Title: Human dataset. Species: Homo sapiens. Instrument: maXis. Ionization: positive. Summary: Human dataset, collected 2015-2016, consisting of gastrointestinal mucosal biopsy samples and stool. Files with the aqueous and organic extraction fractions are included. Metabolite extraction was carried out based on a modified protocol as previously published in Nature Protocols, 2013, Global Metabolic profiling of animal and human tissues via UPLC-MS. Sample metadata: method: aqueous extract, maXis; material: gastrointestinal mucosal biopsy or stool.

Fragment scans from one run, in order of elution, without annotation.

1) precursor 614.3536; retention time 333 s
Product m/z | Int.
---: | ---:
133.086 | 100
134.088 | 15
138.033 | 17
144.076 | 92
166.089 | 75
177.111 | 88
188.102 | 47
210.115 | 24
221.137 | 46
232.127 | 16

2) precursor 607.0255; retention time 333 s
Product m/z | Int.
---: | ---:
102.068 | 18
124.081 | 21
133.085 | 100
144.077 | 38
146.094 | 11
155.099 | 14
166.088 | 31
177.111 | 57
188.103 | 24
221.137 | 20

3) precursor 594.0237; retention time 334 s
Product m/z | Int.
---: | ---:
102.067 | 46
124.080 | 34
133.085 | 100
134.090 | 8
146.093 | 10
155.097 | 10
159.101 | 8
168.106 | 9
177.111 | 34
199.124 | 11

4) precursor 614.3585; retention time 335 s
Product m/z | Int.
---: | ---:
102.068 | 25
124.080 | 20
133.085 | 100
144.076 | 46
146.094 | 25
155.098 | 22
166.089 | 23
177.111 | 81
188.101 | 13
221.137 | 18

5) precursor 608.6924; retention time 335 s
Product m/z | Int.
---: | ---:
102.067 | 51
124.080 | 34
131.069 | 8
133.086 | 100
146.094 | 16
155.098 | 24
168.105 | 9
177.111 | 55
188.101 | 6
221.137 | 8

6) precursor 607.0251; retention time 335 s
Product m/z | Int.
---: | ---:
102.067 | 53
111.073 | 7
124.080 | 37
131.069 | 9
133.085 | 100
144.075 | 11
146.093 | 19
155.099 | 18
177.112 | 67
221.138 | 10

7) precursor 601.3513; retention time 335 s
Product m/z | Int.
---: | ---:
102.067 | 32
110.072 | 19
124.081 | 33
133.085 | 100
146.094 | 32
166.088 | 55
177.110 | 88
199.106 | 17
212.104 | 22
232.136 | 20

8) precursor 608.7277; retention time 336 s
Product m/z | Int.
---: | ---:
102.072 | 43
111.077 | 7
117.098 | 9
124.086 | 31
133.091 | 100
146.099 | 26
155.105 | 15
175.102 | 7
177.120 | 36
221.148 | 11

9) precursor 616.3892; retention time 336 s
Product m/z | Int.
---: | ---:
102.071 | 25
124.086 | 20
133.091 | 100
134.094 | 9
144.083 | 21
146.100 | 23
175.100 | 11
177.119 | 60
221.145 | 10
481.281 | 9

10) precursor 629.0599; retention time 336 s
Product m/z | Int.
---: | ---:
102.072 | 29
124.087 | 21
133.091 | 100
144.082 | 41
146.099 | 21
155.104 | 20
166.097 | 28
177.119 | 61
188.109 | 18
221.148 | 17

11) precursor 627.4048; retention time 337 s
Product m/z | Int.
---: | ---:
102.072 | 38
124.086 | 36
133.091 | 100
144.083 | 21
146.100 | 17
155.105 | 19
166.096 | 19
177.119 | 60
221.149 | 20
624.058 | 20

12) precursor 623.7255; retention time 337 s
Product m/z | Int.
---: | ---:
478.010 | 4
540.029 | 10
622.057 | 100

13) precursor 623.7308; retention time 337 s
Product m/z | Int.
---: | ---:
478.004 | 4
540.023 | 12
622.050 | 100

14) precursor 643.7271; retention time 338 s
Product m/z | Int.
---: | ---:
102.071 | 24
124.084 | 22
133.090 | 100
144.081 | 43
146.099 | 21
155.104 | 20
166.095 | 41
177.117 | 73
188.109 | 24
221.145 | 20

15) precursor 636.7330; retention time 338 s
Product m/z | Int.
---: | ---:
102.071 | 34
111.076 | 9
124.084 | 31
133.090 | 100
144.081 | 10
146.097 | 22
155.104 | 16
166.095 | 14
177.117 | 56
221.145 | 12

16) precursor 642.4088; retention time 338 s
Product m/z | Int.
---: | ---:
102.071 | 37
124.084 | 43
133.090 | 100
144.080 | 34
146.099 | 16
155.104 | 24
166.095 | 29
168.112 | 13
177.118 | 60
221.145 | 27

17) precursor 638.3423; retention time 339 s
Product m/z | Int.
---: | ---:
102.060 | 55
124.071 | 48
131.060 | 12
133.076 | 100
146.082 | 19
155.088 | 19
175.083 | 16
177.099 | 37
199.111 | 10
221.124 | 11

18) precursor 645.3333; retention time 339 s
Product m/z | Int.
---: | ---:
102.060 | 53
124.071 | 43
133.077 | 100
144.067 | 23
146.083 | 20
155.087 | 17
166.077 | 31
168.093 | 16
177.100 | 73
221.122 | 17

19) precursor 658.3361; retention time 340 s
Product m/z | Int.
---: | ---:
102.061 | 20
124.072 | 27
133.076 | 100
144.067 | 39
146.083 | 18
155.088 | 17
166.078 | 31
177.099 | 72
188.091 | 19
221.122 | 36

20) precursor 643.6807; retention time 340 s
Product m/z | Int.
---: | ---:
102.061 | 56
110.065 | 19
124.071 | 61
133.076 | 93
144.065 | 42
146.083 | 22
166.078 | 54
177.099 | 100
221.121 | 18
601.982 | 20

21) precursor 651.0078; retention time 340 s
Product m/z | Int.
---: | ---:
102.060 | 50
124.072 | 43
133.076 | 100
134.079 | 11
144.066 | 18
146.083 | 36
155.088 | 42
177.099 | 77
199.111 | 15
221.123 | 11

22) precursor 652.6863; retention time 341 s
Product m/z | Int.
---: | ---:
102.061 | 54
117.081 | 10
124.073 | 56
133.077 | 100
134.078 | 10
144.067 | 9
146.083 | 24
155.088 | 24
166.079 | 9
177.100 | 50

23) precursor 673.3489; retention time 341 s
Product m/z | Int.
---: | ---:
102.061 | 21
124.072 | 27
133.077 | 100
144.067 | 70
146.085 | 19
166.078 | 49
177.101 | 74
188.091 | 36
210.102 | 14
221.124 | 28

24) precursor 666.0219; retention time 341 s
Product m/z | Int.
---: | ---:
102.061 | 44
124.073 | 28
133.077 | 100
144.068 | 15
146.084 | 16
155.089 | 16
166.078 | 16
177.101 | 76
221.123 | 19
621.989 | 26

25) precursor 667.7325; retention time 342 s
Product m/z | Int.
---: | ---:
102.067 | 46
124.079 | 35
131.069 | 8
133.085 | 100
144.077 | 8
146.092 | 24
155.097 | 21
177.110 | 44
221.136 | 10
622.023 | 24

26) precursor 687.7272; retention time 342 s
Product m/z | Int.
---: | ---:
124.080 | 31
133.085 | 100
144.076 | 69
146.092 | 24
166.088 | 47
177.110 | 89
188.101 | 35
210.114 | 29
221.136 | 39
232.127 | 17

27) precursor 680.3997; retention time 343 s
Product m/z | Int.
---: | ---:
102.067 | 36
124.079 | 24
133.085 | 100
144.075 | 15
146.092 | 22
155.097 | 13
168.104 | 14
175.096 | 13
177.111 | 54
188.100 | 15

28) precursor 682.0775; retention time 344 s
Product m/z | Int.
---: | ---:
102.067 | 30
113.059 | 5
124.080 | 23
129.100 | 6
131.069 | 6
133.086 | 100
146.094 | 12
155.098 | 13
177.111 | 40
221.136 | 8

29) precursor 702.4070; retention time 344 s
Product m/z | Int.
---: | ---:
102.067 | 19
124.079 | 22
133.085 | 100
144.076 | 51
146.093 | 32
166.088 | 31
177.111 | 69
188.102 | 30
210.117 | 23
221.137 | 29

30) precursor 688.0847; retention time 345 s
Product m/z | Int.
---: | ---:
102.067 | 21
120.081 | 19
124.081 | 33
133.085 | 100
144.076 | 37
166.088 | 31
175.094 | 19
177.113 | 80
221.134 | 30
437.234 | 25

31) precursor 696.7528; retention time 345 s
Product m/z | Int.
---: | ---:
102.067 | 43
124.080 | 38
133.086 | 100
146.093 | 19
155.098 | 27
177.111 | 48
178.115 | 8
188.101 | 8
199.123 | 9
221.137 | 13

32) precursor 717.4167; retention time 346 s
Product m/z | Int.
---: | ---:
102.068 | 26
124.080 | 27
133.086 | 100
144.075 | 56
146.093 | 16
166.088 | 26
177.112 | 73
188.103 | 33
199.125 | 13
221.139 | 16

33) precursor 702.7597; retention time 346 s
Product m/z | Int.
---: | ---:
102.068 | 42
124.081 | 26
129.100 | 46
133.084 | 100
136.073 | 28
166.090 | 18
177.110 | 79
187.142 | 21
213.081 | 17
221.135 | 23

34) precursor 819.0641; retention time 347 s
Product m/z | Int.
---: | ---:
110.071 | 35
120.080 | 37
171.112 | 30
199.107 | 47
282.143 | 25
300.154 | 25
318.164 | 100
337.198 | 26
365.192 | 27
436.229 | 23

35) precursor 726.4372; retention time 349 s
Product m/z | Int.
---: | ---:
102.066 | 18
124.079 | 42
125.083 | 13
129.101 | 11
133.086 | 100
136.075 | 15
146.092 | 21
155.100 | 12
177.111 | 40
221.136 | 18

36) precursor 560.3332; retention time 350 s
Product m/z | Int.
---: | ---:
102.067 | 48
124.080 | 36
133.086 | 100
144.076 | 20
146.094 | 25
155.098 | 20
168.106 | 12
177.111 | 58
178.116 | 12
221.136 | 14

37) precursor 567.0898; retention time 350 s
Product m/z | Int.
---: | ---:
102.067 | 51
124.081 | 39
133.086 | 100
144.076 | 9
146.093 | 25
155.098 | 21
166.089 | 6
168.106 | 6
177.111 | 43
221.138 | 7

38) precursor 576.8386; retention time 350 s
Product m/z | Int.
---: | ---:
102.068 | 35
124.080 | 24
133.085 | 100
144.076 | 33
146.092 | 26
166.089 | 26
177.111 | 57
188.103 | 13
210.115 | 11
221.137 | 15

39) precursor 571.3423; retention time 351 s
Product m/z | Int.
---: | ---:
102.067 | 39
124.080 | 34
133.086 | 100
144.076 | 22
146.093 | 30
155.098 | 19
166.088 | 19
168.105 | 9
177.112 | 48
221.137 | 12

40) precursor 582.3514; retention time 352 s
Product m/z | Int.
---: | ---:
102.068 | 47
124.080 | 35
133.086 | 100
144.076 | 21
146.093 | 31
155.099 | 15
166.089 | 10
177.111 | 58
188.102 | 9
221.137 | 13

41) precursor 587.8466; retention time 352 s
Product m/z | Int.
---: | ---:
102.067 | 45
124.080 | 30
133.085 | 100
144.076 | 21
146.093 | 29
155.098 | 13
166.089 | 13
177.112 | 54
188.102 | 8
221.138 | 13

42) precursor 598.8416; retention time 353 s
Product m/z | Int.
---: | ---:
102.068 | 23
124.080 | 34
133.085 | 100
144.076 | 61
146.093 | 24
166.089 | 49
177.111 | 81
188.101 | 23
210.116 | 15
221.138 | 19

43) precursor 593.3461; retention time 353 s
Product m/z | Int.
---: | ---:
102.067 | 36
124.080 | 37
133.086 | 100
144.076 | 25
146.093 | 37
155.098 | 16
166.089 | 17
177.111 | 59
188.102 | 13
221.138 | 12

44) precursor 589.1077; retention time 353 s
Product m/z | Int.
---: | ---:
102.068 | 60
124.081 | 36
131.070 | 6
133.086 | 100
134.089 | 6
144.077 | 9
146.094 | 21
155.100 | 15
168.107 | 10
177.112 | 49

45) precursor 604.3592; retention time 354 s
Product m/z | Int.
---: | ---:
102.067 | 33
124.080 | 37
133.086 | 100
144.077 | 40
146.094 | 29
155.098 | 15
166.090 | 28
177.112 | 68
188.103 | 12
221.139 | 17

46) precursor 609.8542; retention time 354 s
Product m/z | Int.
---: | ---:
102.068 | 26
124.081 | 31
133.086 | 100
144.077 | 55
146.094 | 21
155.099 | 14
166.090 | 52
177.112 | 79
188.103 | 18
221.138 | 23

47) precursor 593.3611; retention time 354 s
Product m/z | Int.
---: | ---:
102.068 | 58
124.081 | 33
133.086 | 100
144.077 | 24
146.093 | 34
155.097 | 18
166.088 | 14
177.112 | 59
305.154 | 10
481.262 | 9

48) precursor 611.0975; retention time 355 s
Product m/z | Int.
---: | ---:
102.064 | 49
124.076 | 43
131.066 | 7
133.082 | 100
144.071 | 12
146.089 | 27
155.094 | 20
168.102 | 9
177.106 | 51
221.130 | 12

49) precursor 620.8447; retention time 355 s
Product m/z | Int.
---: | ---:
102.064 | 17
133.082 | 50
144.072 | 29
177.106 | 32
393.958 | 22
455.973 | 21
475.978 | 26
477.973 | 47
539.988 | 100
557.999 | 36

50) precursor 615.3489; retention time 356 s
Product m/z | Int.
---: | ---:
102.065 | 38
124.077 | 37
133.081 | 100
144.071 | 29
146.089 | 34
155.093 | 17
166.085 | 21
177.106 | 63
188.095 | 10
221.130 | 17

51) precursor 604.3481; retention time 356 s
Product m/z | Int.
---: | ---:
102.064 | 45
124.076 | 60
133.082 | 100
144.072 | 28
146.089 | 47
155.093 | 23
166.084 | 25
175.094 | 15
177.106 | 82
190.115 | 15

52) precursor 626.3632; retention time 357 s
Product m/z | Int.
---: | ---:
102.065 | 43
124.077 | 42
133.082 | 100
144.073 | 30
146.090 | 26
166.086 | 22
177.107 | 67
221.132 | 22
623.016 | 44
624.018 | 18

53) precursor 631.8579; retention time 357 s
Product m/z | Int.
---: | ---:
102.065 | 41
124.078 | 39
133.083 | 100
144.073 | 27
146.090 | 22
155.094 | 17
166.085 | 22
177.107 | 58
188.097 | 13
221.132 | 14

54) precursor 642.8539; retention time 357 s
Product m/z | Int.
---: | ---:
102.065 | 27
124.077 | 23
133.082 | 100
144.073 | 61
146.089 | 16
166.085 | 63
177.107 | 90
188.097 | 44
210.111 | 21
221.133 | 20

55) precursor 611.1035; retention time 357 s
Product m/z | Int.
---: | ---:
102.065 | 52
124.077 | 24
133.082 | 100
134.086 | 17
146.089 | 43
155.094 | 14
168.103 | 14
175.092 | 18
177.107 | 85
199.115 | 13

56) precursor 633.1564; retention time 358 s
Product m/z | Int.
---: | ---:
102.072 | 51
124.085 | 43
133.091 | 100
134.095 | 9
144.082 | 8
146.099 | 29
155.104 | 19
168.111 | 8
177.118 | 52
221.146 | 9

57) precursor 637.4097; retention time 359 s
Product m/z | Int.
---: | ---:
102.072 | 37
124.085 | 28
133.091 | 100
144.082 | 17
146.099 | 22
155.104 | 16
166.096 | 14
168.113 | 10
177.119 | 58
221.147 | 13

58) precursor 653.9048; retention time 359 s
Product m/z | Int.
---: | ---:
102.071 | 32
124.085 | 37
133.091 | 100
144.082 | 35
146.099 | 26
155.104 | 20
166.095 | 32
177.118 | 65
188.109 | 20
221.146 | 20

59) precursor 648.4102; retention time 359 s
Product m/z | Int.
---: | ---:
102.071 | 36
124.085 | 34
133.091 | 100
144.082 | 29
146.098 | 37
155.105 | 20
166.095 | 19
177.118 | 68
188.109 | 10
221.147 | 16

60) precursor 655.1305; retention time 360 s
Product m/z | Int.
---: | ---:
102.065 | 50
124.078 | 45
133.083 | 100
144.073 | 9
146.090 | 37
155.095 | 21
168.102 | 10
175.092 | 8
177.108 | 53
221.134 | 10

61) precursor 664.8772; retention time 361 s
Product m/z | Int.
---: | ---:
102.066 | 33
124.078 | 44
133.083 | 100
144.074 | 12
146.090 | 23
155.095 | 19
166.085 | 9
168.103 | 8
177.108 | 56
221.133 | 10

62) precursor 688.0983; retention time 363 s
Product m/z | Int.
---: | ---:
102.058 | 43
124.069 | 43
131.057 | 6
133.073 | 100
144.063 | 8
146.080 | 22
155.084 | 18
168.090 | 9
177.095 | 44
221.117 | 11

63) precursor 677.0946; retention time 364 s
Product m/z | Int.
---: | ---:
102.058 | 82
117.079 | 13
124.069 | 62
133.073 | 100
146.080 | 35
155.084 | 28
168.091 | 10
175.079 | 10
177.095 | 77
221.116 | 19

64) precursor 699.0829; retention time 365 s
Product m/z | Int.
---: | ---:
102.055 | 43
124.064 | 45
133.069 | 100
144.058 | 7
146.075 | 28
155.078 | 22
168.085 | 7
175.073 | 8
177.089 | 49
221.109 | 12

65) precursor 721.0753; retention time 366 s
Product m/z | Int.
---: | ---:
102.052 | 45
124.062 | 38
131.050 | 7
133.066 | 100
146.072 | 28
155.075 | 19
166.063 | 8
168.081 | 9
177.085 | 55
221.104 | 10

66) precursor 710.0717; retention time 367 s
Product m/z | Int.
---: | ---:
102.052 | 42
124.061 | 49
131.049 | 7
133.066 | 100
146.072 | 24
155.076 | 15
168.081 | 8
177.085 | 53
199.094 | 11
221.103 | 10

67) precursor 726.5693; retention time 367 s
Product m/z | Int.
---: | ---:
102.052 | 35
124.062 | 37
133.066 | 100
144.055 | 26
146.071 | 28
155.075 | 15
166.064 | 27
177.085 | 66
188.073 | 16
221.104 | 16

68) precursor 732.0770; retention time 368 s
Product m/z | Int.
---: | ---:
102.052 | 45
124.061 | 40
133.065 | 100
146.070 | 34
155.074 | 21
166.063 | 7
168.080 | 9
175.068 | 7
177.084 | 46
221.103 | 11

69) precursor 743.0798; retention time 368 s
Product m/z | Int.
---: | ---:
102.051 | 37
124.061 | 35
133.065 | 100
134.068 | 7
144.054 | 8
146.071 | 28
155.074 | 17
168.080 | 9
177.084 | 52
221.103 | 11

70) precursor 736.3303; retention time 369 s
Product m/z | Int.
---: | ---:
102.051 | 41
124.060 | 40
133.065 | 100
144.054 | 23
146.071 | 32
155.075 | 23
166.064 | 15
168.081 | 16
177.084 | 65
221.104 | 18

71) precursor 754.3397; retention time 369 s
Product m/z | Int.
---: | ---:
102.086 | 45
124.103 | 47
133.110 | 100
144.102 | 8
146.119 | 28
155.127 | 20
168.136 | 12
177.143 | 54
199.160 | 8
221.177 | 15

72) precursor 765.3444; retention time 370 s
Product m/z | Int.
---: | ---:
102.086 | 39
124.103 | 38
133.110 | 100
144.102 | 8
146.119 | 29
155.126 | 22
168.137 | 11
177.144 | 51
199.160 | 8
221.177 | 11

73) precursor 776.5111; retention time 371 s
Product m/z | Int.
---: | ---:
102.106 | 33
124.127 | 38
133.136 | 100
144.131 | 6
146.149 | 27
155.157 | 17
168.170 | 10
175.162 | 6
177.179 | 49
221.221 | 10

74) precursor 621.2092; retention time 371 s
Product m/z | Int.
---: | ---:
102.106 | 49
124.128 | 43
133.136 | 100
134.140 | 6
146.149 | 25
155.158 | 15
168.170 | 6
177.179 | 49
221.222 | 6
540.209 | 14

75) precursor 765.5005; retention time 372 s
Product m/z | Int.
---: | ---:
102.106 | 43
117.135 | 7
124.127 | 50
133.136 | 100
146.148 | 28
155.156 | 17
168.172 | 6
177.179 | 49
199.200 | 7
221.220 | 12

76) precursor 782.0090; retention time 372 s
Product m/z | Int.
---: | ---:
102.106 | 35
124.128 | 31
133.136 | 100
144.131 | 25
146.148 | 32
155.157 | 16
166.152 | 25
168.169 | 16
177.179 | 67
221.221 | 19

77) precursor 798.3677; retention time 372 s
Product m/z | Int.
---: | ---:
102.085 | 38
117.111 | 7
124.102 | 40
133.109 | 100
146.119 | 25
155.125 | 19
168.136 | 12
175.125 | 8
177.142 | 51
221.176 | 13

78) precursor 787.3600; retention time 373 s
Product m/z | Int.
---: | ---:
102.085 | 42
124.102 | 44
133.108 | 100
134.112 | 8
146.118 | 30
155.125 | 30
168.135 | 11
175.125 | 11
177.142 | 64
221.175 | 14

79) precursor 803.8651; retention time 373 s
Product m/z | Int.
---: | ---:
102.085 | 39
124.102 | 46
133.109 | 100
144.101 | 30
146.118 | 30
155.125 | 19
166.118 | 23
168.135 | 17
177.142 | 83
221.175 | 25

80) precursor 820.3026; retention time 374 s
Product m/z | Int.
---: | ---:
102.075 | 34
124.089 | 39
131.079 | 7
133.095 | 100
146.104 | 28
155.109 | 19
168.118 | 12
175.108 | 7
177.125 | 57
221.154 | 15

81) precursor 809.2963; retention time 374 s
Product m/z | Int.
---: | ---:
102.075 | 38
117.099 | 10
124.089 | 43
133.095 | 100
146.104 | 31
155.109 | 25
168.119 | 11
177.124 | 62
199.138 | 10
221.153 | 17

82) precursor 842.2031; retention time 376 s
Product m/z | Int.
---: | ---:
102.061 | 32
124.073 | 43
131.062 | 7
133.078 | 100
146.084 | 25
155.089 | 20
168.096 | 10
175.084 | 8
177.101 | 59
221.124 | 13

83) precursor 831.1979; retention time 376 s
Product m/z | Int.
---: | ---:
102.061 | 39
124.072 | 48
133.077 | 100
146.084 | 33
155.089 | 23
168.096 | 12
175.084 | 12
177.100 | 52
199.111 | 9
221.123 | 15

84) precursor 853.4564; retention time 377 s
Product m/z | Int.
---: | ---:
102.061 | 34
124.072 | 35
133.077 | 100
144.067 | 6
146.084 | 27
155.089 | 19
168.095 | 13
175.084 | 8
177.100 | 54
221.124 | 15

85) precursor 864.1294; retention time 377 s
Product m/z | Int.
---: | ---:
102.051 | 31
124.060 | 31
133.064 | 100
146.069 | 25
155.073 | 17
168.079 | 12
175.067 | 9
177.083 | 58
199.092 | 8
221.101 | 13

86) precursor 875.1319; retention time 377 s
Product m/z | Int.
---: | ---:
102.051 | 30
124.061 | 33
133.064 | 100
144.053 | 11
146.070 | 32
155.073 | 20
168.078 | 10
175.067 | 9
177.083 | 62
221.102 | 16

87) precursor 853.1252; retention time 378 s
Product m/z | Int.
---: | ---:
102.051 | 39
117.071 | 12
124.060 | 49
133.064 | 100
146.069 | 37
155.073 | 18
168.079 | 10
175.067 | 9
177.083 | 59
221.101 | 16

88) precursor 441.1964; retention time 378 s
Product m/z | Int.
---: | ---:
102.050 | 37
111.052 | 15
124.060 | 36
133.063 | 100
165.036 | 15
173.055 | 14
177.082 | 43
251.032 | 15
289.028 | 14
359.123 | 22

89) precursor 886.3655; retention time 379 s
Product m/z | Int.
---: | ---:
102.048 | 34
124.057 | 40
133.061 | 100
146.066 | 25
155.069 | 21
166.058 | 8
168.074 | 12
175.063 | 10
177.078 | 57
221.095 | 15

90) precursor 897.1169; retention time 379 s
Product m/z | Int.
---: | ---:
102.048 | 31
124.057 | 34
133.061 | 100
144.049 | 12
146.065 | 34
155.069 | 19
168.075 | 12
177.078 | 62
199.086 | 11
221.095 | 17

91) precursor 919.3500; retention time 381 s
Product m/z | Int.
---: | ---:
102.045 | 28
124.053 | 36
133.057 | 100
144.044 | 12
146.061 | 31
155.065 | 17
168.069 | 11
175.057 | 10
177.073 | 64
221.089 | 18

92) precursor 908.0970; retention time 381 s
Product m/z | Int.
---: | ---:
102.045 | 48
117.065 | 13
124.053 | 47
133.057 | 100
146.062 | 40
155.064 | 22
168.069 | 14
177.073 | 84
199.082 | 16
221.089 | 17

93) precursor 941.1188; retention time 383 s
Product m/z | Int.
---: | ---:
102.046 | 25
124.055 | 41
133.058 | 100
144.047 | 13
146.063 | 26
155.067 | 22
166.055 | 11
168.071 | 13
177.075 | 58
221.091 | 16

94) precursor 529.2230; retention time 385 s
Product m/z | Int.
---: | ---:
124.058 | 42
133.061 | 73
137.038 | 33
138.008 | 35
146.065 | 35
147.010 | 33
166.057 | 28
174.042 | 39
177.077 | 100
196.049 | 31

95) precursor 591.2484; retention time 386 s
Product m/z | Int.
---: | ---:
102.049 | 54
124.058 | 49
133.061 | 100
144.050 | 14
146.066 | 33
155.071 | 15
166.059 | 10
168.076 | 10
177.079 | 59
221.097 | 12

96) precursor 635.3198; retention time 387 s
Product m/z | Int.
---: | ---:
102.058 | 40
124.067 | 27
131.048 | 21
133.072 | 100
144.062 | 47
166.074 | 23
177.095 | 47
221.114 | 34
233.046 | 42
251.056 | 23

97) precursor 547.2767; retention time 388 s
Product m/z | Int.
---: | ---:
102.058 | 61
131.045 | 44
133.072 | 100
138.019 | 35
144.061 | 41
147.022 | 46
166.072 | 59
177.094 | 68
188.083 | 42
196.065 | 36

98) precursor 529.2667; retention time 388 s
Product m/z | Int.
---: | ---:
102.057 | 49
124.067 | 48
133.072 | 100
146.077 | 28
152.043 | 13
155.083 | 14
174.054 | 11
177.093 | 44
196.066 | 12
437.188 | 13

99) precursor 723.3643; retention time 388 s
Product m/z | Int.
---: | ---:
102.057 | 35
124.068 | 33
133.072 | 100
144.062 | 77
146.079 | 23
166.072 | 47
177.094 | 77
188.084 | 41
210.094 | 24
221.114 | 30

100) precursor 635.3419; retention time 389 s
Product m/z | Int.
---: | ---:
102.061 | 49
124.072 | 42
133.077 | 100
144.066 | 65
146.083 | 28
166.079 | 49
177.100 | 86
210.102 | 24
221.124 | 29
232.113 | 34
